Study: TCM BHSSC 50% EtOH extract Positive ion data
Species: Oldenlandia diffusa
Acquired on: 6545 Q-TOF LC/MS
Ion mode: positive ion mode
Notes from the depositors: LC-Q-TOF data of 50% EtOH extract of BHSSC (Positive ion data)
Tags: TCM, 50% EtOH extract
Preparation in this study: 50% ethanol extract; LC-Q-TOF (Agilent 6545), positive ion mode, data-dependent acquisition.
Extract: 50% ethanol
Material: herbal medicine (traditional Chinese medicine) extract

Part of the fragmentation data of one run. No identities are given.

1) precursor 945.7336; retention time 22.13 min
strong (>30%): 945.732
medium (5-30%): 233.226 369.185
weak (<5%): 117.089 220.218 379.089 431.278 689.502 860.576

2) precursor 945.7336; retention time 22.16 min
strong (>30%): 945.731
medium (5-30%): 117.089 193.044 223.094 689.497
weak (<5%): 629.471 741.430 827.448

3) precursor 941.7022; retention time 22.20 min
strong (>30%): 685.464 941.700
medium (5-30%): 121.101 179.143 263.244 335.217 349.197 481.250 594.512 622.542

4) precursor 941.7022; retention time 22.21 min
strong (>30%): 941.701
medium (5-30%): 171.101 277.212 313.271 317.215 335.220 685.472 799.559
weak (<5%): 447.345 629.470

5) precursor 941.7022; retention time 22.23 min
strong (>30%): 941.701
medium (5-30%): 136.063 155.104 313.265 349.197 632.501 643.460 685.464 856.721
weak (<5%): 746.428

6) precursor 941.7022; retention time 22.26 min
strong (>30%): 941.701
medium (5-30%): 335.218 349.197 589.473 643.453 685.464
weak (<5%): 594.512 615.489 657.509 867.654

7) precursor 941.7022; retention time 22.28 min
strong (>30%): 941.699
medium (5-30%): 108.089 251.126 276.160 315.194 347.274 349.197 643.451 685.459
weak (<5%): 853.688

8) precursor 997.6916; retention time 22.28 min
strong (>30%): 997.686
medium (5-30%): 113.098 128.109 165.130 202.169 212.135 270.985 277.213 291.193 685.460

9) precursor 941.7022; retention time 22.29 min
strong (>30%): 941.701
medium (5-30%): 137.131 149.098 199.148 241.141 249.223 629.479 637.406 685.481 851.497

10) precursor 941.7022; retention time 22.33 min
strong (>30%): 941.701
medium (5-30%): 139.110 148.120 155.139 253.223 335.219 349.203 643.449 685.464 853.686

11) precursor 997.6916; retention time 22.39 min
strong (>30%): 997.692
medium (5-30%): 109.100 123.113 179.143 351.242 481.279 519.390 685.459
weak (<5%): 165.127 369.269

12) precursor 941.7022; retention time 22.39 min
strong (>30%): 941.702
medium (5-30%): 121.099 236.062 279.236 349.197 673.568
weak (<5%): 335.217 365.025 492.347 685.455

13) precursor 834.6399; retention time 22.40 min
strong (>30%): 834.639
medium (5-30%): 125.131 161.095 207.060 263.233 313.271 342.018 355.073 537.339 552.535

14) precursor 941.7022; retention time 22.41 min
strong (>30%): 941.699
medium (5-30%): 111.118 231.138 349.194 445.319 685.464
weak (<5%): 269.090

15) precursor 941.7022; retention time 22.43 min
strong (>30%): 941.701
medium (5-30%): 156.110 178.094 267.157 349.198 643.465 685.464
weak (<5%): 109.061 187.108 635.459

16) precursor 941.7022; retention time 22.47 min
strong (>30%): 941.700
medium (5-30%): 123.044 137.054 165.125 246.230 349.197 495.312 533.435 575.507 629.471

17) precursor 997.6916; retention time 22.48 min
strong (>30%): 997.693
medium (5-30%): 175.146 255.168 277.212 278.226 617.472 685.464
weak (<5%): 150.142 477.251 929.621

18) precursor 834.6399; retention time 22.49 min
strong (>30%): 834.638
medium (5-30%): 148.065 151.148 243.207 269.133 277.218 313.277 335.258 355.068 706.617

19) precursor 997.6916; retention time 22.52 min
strong (>30%): 997.691
medium (5-30%): 109.065 157.122 171.100 217.192 335.224 350.231 521.376 649.508 685.458

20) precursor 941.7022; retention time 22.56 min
strong (>30%): 941.704
medium (5-30%): 113.098 137.099 335.217 395.326 629.462 685.464
weak (<5%): 229.192 805.430 883.612

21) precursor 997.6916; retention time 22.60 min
strong (>30%): 997.686
medium (5-30%): 151.148 183.140 213.148 335.217 505.342 553.364 686.586
weak (<5%): 215.178 363.218

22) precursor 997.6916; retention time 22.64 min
strong (>30%): 997.696
medium (5-30%): 121.099 126.065 131.070 157.022 263.038 295.226 374.064 631.493 685.463

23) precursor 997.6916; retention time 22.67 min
strong (>30%): 997.691
medium (5-30%): 111.082 134.103 277.213 278.220 354.270 361.306 685.455 861.463 979.712

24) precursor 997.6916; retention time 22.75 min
strong (>30%): 997.690
medium (5-30%): 122.102 123.117 207.956 303.193 313.240 512.407 685.464
weak (<5%): 245.148 487.407

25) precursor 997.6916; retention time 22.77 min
strong (>30%): 997.693
medium (5-30%): 685.456
weak (<5%): 133.100 151.109 356.287 495.366 550.419

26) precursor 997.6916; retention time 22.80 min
strong (>30%): 997.691
medium (5-30%): 162.132 293.208 295.224 685.458 725.133 861.478
weak (<5%): 147.065 161.130

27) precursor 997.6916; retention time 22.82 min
strong (>30%): 997.688
medium (5-30%): 125.139 209.083 279.219 615.414 685.462 995.029
weak (<5%): 315.225

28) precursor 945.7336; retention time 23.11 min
strong (>30%): 945.733
medium (5-30%): 137.135 195.095 218.159 350.238 353.221 487.228 647.466 674.358 861.473

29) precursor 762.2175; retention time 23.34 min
strong (>30%): 147.064 148.065 207.030 221.084 283.047 284.046 328.962 341.021 343.016 418.036

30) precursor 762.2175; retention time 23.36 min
strong (>30%): 147.065 221.082 282.051 283.048 344.016 357.064
medium (5-30%): 151.148 279.231 281.051 341.015

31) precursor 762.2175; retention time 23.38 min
strong (>30%): 147.066 148.067 209.029 223.079 281.050 282.053 283.048 343.015 344.016
medium (5-30%): 284.046

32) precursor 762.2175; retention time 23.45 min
strong (>30%): 147.065 148.069 221.084 223.082 281.053 282.051 283.046 284.046 341.017 343.015

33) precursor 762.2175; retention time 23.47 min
strong (>30%): 147.065 208.032 209.028 221.083 225.077 281.049 282.052 283.045 342.020 343.022

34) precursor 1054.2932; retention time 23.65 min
strong (>30%): 147.066 221.084 281.051 341.019 355.069
medium (5-30%): 207.031 267.000 295.099 400.982 429.088

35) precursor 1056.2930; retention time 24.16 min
strong (>30%): 207.034 221.087 281.049 355.068
medium (5-30%): 147.065 208.031 266.993 357.067 417.033 430.090

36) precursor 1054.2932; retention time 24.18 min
strong (>30%): 147.065 221.084 281.048 341.017 355.069
medium (5-30%): 207.032 295.101 415.039 429.087 503.105

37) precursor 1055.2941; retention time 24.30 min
strong (>30%): 147.065 221.085 281.050 355.069 416.033
medium (5-30%): 207.032 295.105 341.016 429.085 430.085

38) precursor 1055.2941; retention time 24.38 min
strong (>30%): 147.066 189.129 221.085 281.049 355.069 356.072 430.090
medium (5-30%): 222.088 282.052 341.019

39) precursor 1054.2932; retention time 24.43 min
strong (>30%): 147.066 221.083 281.052 355.069
medium (5-30%): 295.105 341.021 369.116 400.984 429.086 479.354

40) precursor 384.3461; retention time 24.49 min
strong (>30%): 114.089
medium (5-30%): 109.067 128.078 130.067 155.083 296.331 312.152
weak (<5%): 107.092

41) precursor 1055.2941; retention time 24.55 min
strong (>30%): 221.085 281.050 295.102 355.069 429.087
medium (5-30%): 147.066 207.033 222.082 282.053 356.065

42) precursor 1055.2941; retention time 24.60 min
strong (>30%): 147.066 221.084 281.049 282.050 341.016 355.068
medium (5-30%): 207.033 222.078 356.068 425.243

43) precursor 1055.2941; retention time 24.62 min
strong (>30%): 147.066 221.085 222.088 281.050 282.051 341.015 355.068 356.070
medium (5-30%): 369.114 415.032

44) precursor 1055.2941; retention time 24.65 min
strong (>30%): 147.066 221.085 281.050 282.049 355.072 356.067
medium (5-30%): 207.030 341.016 429.085 430.088

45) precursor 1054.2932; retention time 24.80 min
strong (>30%): 147.065 207.031 221.083 281.050 341.017 355.069
medium (5-30%): 295.099 415.201 429.088 679.268

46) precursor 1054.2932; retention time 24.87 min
strong (>30%): 221.083 281.049 341.015 355.069 429.087
medium (5-30%): 147.065 192.978 207.035 295.104 753.519

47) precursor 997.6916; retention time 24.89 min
strong (>30%): 685.461 997.689
medium (5-30%): 521.375 579.392 639.524 825.689
weak (<5%): 107.085 293.223 671.478

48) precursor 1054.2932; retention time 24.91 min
strong (>30%): 221.085 281.049 355.069
medium (5-30%): 147.066 248.170 295.100 341.017 356.067 415.038 429.082

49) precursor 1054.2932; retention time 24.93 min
strong (>30%): 221.084 281.049 341.015 355.070 429.081
medium (5-30%): 147.066 207.031 295.105 397.260 400.982

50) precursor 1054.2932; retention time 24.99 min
strong (>30%): 207.031 281.050 341.016 355.066
medium (5-30%): 147.065 195.095 221.085 415.033 429.087 503.111

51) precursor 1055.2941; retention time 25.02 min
strong (>30%): 221.085 281.054 355.068
medium (5-30%): 147.065 207.030 222.086 341.015 356.068 429.080 489.053

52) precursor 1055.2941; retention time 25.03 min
strong (>30%): 207.031 221.083 281.049 341.015 355.070 356.070
medium (5-30%): 147.065 208.026 266.997 430.087

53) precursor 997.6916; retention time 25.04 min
strong (>30%): 997.692
medium (5-30%): 119.081 152.112 159.113 203.174 257.066 415.147 685.464
weak (<5%): 335.242 885.576

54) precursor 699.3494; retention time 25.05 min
strong (>30%): 142.938 699.351
medium (5-30%): 104.991 123.040 164.114 171.100 231.101 304.988 609.355 619.391

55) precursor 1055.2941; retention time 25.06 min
strong (>30%): 221.082 281.049 341.018 355.068
medium (5-30%): 147.065 282.051 333.239 415.039 429.087 430.090

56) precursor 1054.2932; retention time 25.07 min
strong (>30%): 221.084 281.049 355.069
medium (5-30%): 147.065 207.031 266.999 295.100 369.119 415.038 429.088

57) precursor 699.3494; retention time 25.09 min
strong (>30%): 142.939 699.354
medium (5-30%): 104.992 134.098 135.006 145.097 181.086 227.178 282.283 304.992

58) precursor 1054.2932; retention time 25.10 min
strong (>30%): 147.065 221.088 281.049 355.069
medium (5-30%): 207.031 266.996 295.100 341.017 415.036 429.085

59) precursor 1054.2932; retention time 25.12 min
strong (>30%): 221.085 281.050 341.020 355.069
medium (5-30%): 147.065 207.031 369.119 400.985 415.032 429.091

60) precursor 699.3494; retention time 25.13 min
strong (>30%): 142.938 641.513 699.349
medium (5-30%): 104.992 223.096 304.995 397.300 431.238 579.394 619.390
